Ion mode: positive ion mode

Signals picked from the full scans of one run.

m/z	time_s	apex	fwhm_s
529.041	257	2.6e1	4
169.981	257	1.5e1	4
100.508	258	8.1e0	6
145.939	259	1.3e1	8
143.962	259	7.1e0	4
582.131	259	6.1e0	4
339.087	259	2.0e1	4
111.980	259	1.4e1	7
141.959	260	3.0e1	8
171.989	260	1.2e1	4
169.976	260	1.1e1	7
102.011	260	1.1e1	3
186.956	261	3.8e1	4
611.153	262	1.8e1	5
126.958	262	6.1e0	5
566.150	263	3.7e1	4
810.106	263	2.7e1	4
147.047	263	1.8e1	3
536.234	263	1.3e1	3
114.973	263	1.2e1	8
110.013	263	9.1e0	3
617.341	264	8.4e0	4
171.997	264	1.0e1	4
623.128	265	3.7e1	4
785.192	265	2.0e1	3
820.208	265	1.4e1	4
792.181	265	2.0e1	5
219.103	266	3.1e1	3
540.235	266	1.0e1	5
102.011	266	8.1e0	4
141.962	266	3.3e1	8
537.145	266	2.6e1	3
208.951	266	5.1e0	5
804.404	267	1.2e1	3
153.127	267	4.1e0	6
468.230	267	1.3e1	3
361.148	267	4.1e0	4
158.004	268	1.4e1	4
580.182	268	1.9e1	5
823.136	268	3.0e0	5
346.240	269	1.6e1	4
111.980	269	1.2e1	6
130.006	269	1.0e1	8
115.967	269	1.1e1	6
117.936	269	1.0e1	5
612.185	269	5.1e0	3
737.080	270	2.6e1	5
611.163	270	1.6e1	3
484.242	270	1.4e1	5
654.139	271	3.8e1	2
158.010	271	2.2e1	6
143.962	271	9.1e0	3
125.970	272	3.0e0	3
578.166	272	9.1e0	7
100.508	273	1.1e1	6
186.964	273	3.2e1	6
158.004	273	2.0e1	4
110.019	276	1.5e1	11
102.012	276	8.1e0	5
342.230	277	2.1e1	4
241.883	277	6.1e0	3
107.073	277	4.7e0	3
370.245	277	2.2e1	3
112.957	277	1.2e1	4
130.009	277	8.1e0	4
128.956	279	3.6e1	8
375.002	281	2.1e1	4
159.967	281	9.1e0	3
169.980	281	1.4e1	6
608.391	282	2.1e1	3
114.972	283	1.2e1	5
115.965	283	1.3e1	6
130.006	283	8.4e0	10
111.982	286	1.6e1	10
117.933	286	6.1e0	6
145.929	286	1.3e1	3
169.972	286	1.2e1	4
158.007	287	2.2e1	4
343.118	287	1.1e1	3
186.955	287	3.9e1	6
199.991	288	8.1e0	5
577.159	289	3.7e1	3
100.512	289	1.1e1	5
102.019	289	1.1e1	4
165.054	290	2.1e1	2
429.072	290	1.4e1	3
678.095	291	3.3e1	5
428.072	291	2.3e1	3
763.201	291	1.8e1	3
565.150	291	1.3e1	5
111.990	291	1.2e1	4
114.970	291	1.0e1	4
833.207	291	2.7e1	4
827.141	292	3.4e1	4
1594.349	292	3.1e1	3
1596.340	292	2.3e1	2
413.069	292	2.2e1	4
813.181	292	1.9e1	5
797.675	292	2.7e1	4
648.069	293	3.5e1	5
142.972	294	6.1e0	4
347.077	295	3.9e1	3
186.960	295	3.9e1	9
169.978	295	1.3e1	7
182.979	295	1.3e1	3
115.968	296	1.3e1	6
303.879	296	7.1e0	4
648.105	296	3.0e0	5
516.170	297	2.4e1	2
273.168	297	2.1e1	4
580.177	297	4.1e1	2
391.306	297	4.1e0	5
156.964	298	1.2e1	14
172.001	299	1.2e1	6
678.238	299	5.5e0	5
158.001	299	2.1e1	6
156.969	299	1.2e1	5
159.962	299	1.1e1	4
126.958	300	4.1e0	4
127.978	300	3.0e0	4
672.191	300	1.2e1	3
143.959	301	1.7e1	4
117.941	301	6.1e0	3
141.960	301	3.6e1	19
701.175	302	3.4e1	5
102.027	302	8.8e0	3
111.521	302	7.1e0	9
569.829	302	2.9e1	3
186.958	303	3.8e1	5
100.511	303	1.5e1	6
154.991	303	1.3e1	4
589.202	303	1.8e1	5
140.957	304	4.1e0	4
594.274	304	1.6e1	8
113.016	307	1.2e1	5
169.978	308	1.4e1	4
184.979	308	7.1e0	4
147.043	308	3.0e0	6
110.020	309	1.5e1	5
236.935	309	7.1e0	3
163.104	309	3.2e0	4
139.986	311	8.8e0	4
114.972	312	1.1e1	7
223.987	312	3.0e0	5
357.132	313	3.1e1	4
209.154	313	2.8e1	3
128.954	314	4.2e1	5
111.515	314	3.0e0	8
115.965	316	1.2e1	9
111.985	316	1.1e1	5
633.082	317	3.2e1	4
1531.305	318	3.4e1	3
1041.157	318	2.1e1	4
1039.689	318	5.1e0	3
956.261	318	3.9e1	3
831.194	318	1.6e1	5
143.955	319	9.1e0	5
799.187	319	9.1e0	5
416.264	321	1.5e1	3
815.195	321	3.0e1	5
133.107	321	3.0e1	3
111.981	321	1.9e1	11
157.997	322	2.0e1	2
993.299	322	1.6e1	2
114.971	322	1.4e1	3
156.973	322	1.8e1	7
143.962	323	1.2e1	4
111.986	323	1.7e1	6
145.935	323	1.4e1	3
139.987	323	8.1e0	6
185.110	324	1.7e1	4
130.011	324	1.4e1	5
115.968	325	1.7e1	13
186.957	326	4.2e1	7
140.997	327	7.1e0	6
659.202	328	3.2e1	4
100.510	328	1.3e1	7
143.960	329	8.1e0	5
149.954	329	6.1e0	6
331.077	330	2.1e1	4
746.221	330	2.0e1	6
492.130	331	5.1e0	7
131.975	331	4.1e0	3
516.166	331	1.6e1	3
117.963	332	4.2e0	5
110.019	332	1.9e1	18
114.965	333	9.1e0	4
171.994	334	1.8e1	4
113.017	334	7.1e0	4
130.009	336	1.1e1	10
169.974	336	1.2e1	6
100.506	337	1.4e1	4
468.242	337	3.4e1	4
111.518	337	9.1e0	9
186.961	338	4.2e1	8
102.011	338	5.1e0	5
171.996	339	8.1e0	5
137.979	339	6.1e0	4
112.959	339	1.8e1	7
158.005	340	1.9e1	8
